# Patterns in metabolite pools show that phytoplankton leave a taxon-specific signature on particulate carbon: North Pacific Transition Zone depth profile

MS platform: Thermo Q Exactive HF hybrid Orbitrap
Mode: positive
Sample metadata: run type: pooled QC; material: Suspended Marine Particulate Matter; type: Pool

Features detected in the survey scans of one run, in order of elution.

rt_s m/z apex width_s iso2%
773 121.975 3.7e4 45 -
774 233.872 3.3e4 21 -
775 560.079 4.6e4 8 -
775 216.940 4.4e4 31 -
776 349.995 6.8e4 66 -
776 308.001 6.2e4 27 -
776 351.991 5.3e4 36 -
776 138.907 3.3e4 25 -
777 124.898 4.6e4 43 -
777 247.129 4.3e4 11 -
777 126.896 4.2e4 49 -
777 275.171 3.7e4 19 -
778 205.082 3.2e4 8 -
779 292.036 2.2e5 85 -
779 262.151 9.6e4 11 -
779 187.144 9.0e4 18 -
779 294.033 8.6e4 85 -
779 290.035 4.3e4 25 -
780 195.003 5.1e4 16 -
780 231.875 3.6e4 25 -
780 196.977 3.4e4 32 -
781 98.985 5.4e4 26 -
781 173.021 4.3e4 18 -
781 327.046 3.6e4 60 -
781 144.928 3.0e4 25 -
781 202.922 6.4e4 24 -
781 216.985 4.5e4 16 -
781 212.033 4.5e4 31 -
781 162.929 4.3e4 28 -
781 155.950 3.6e4 32 -
781 256.059 3.4e4 23 -
781 220.888 3.1e4 24 -
784 356.006 3.1e4 21 -
786 82.946 9.7e4 78 -
786 234.145 3.3e4 12 -
788 503.124 3.9e4 42 -
789 204.134 4.5e4 10 -
789 246.964 4.1e4 11 -
790 212.043 4.9e4 12 -
790 224.982 3.9e4 9 -
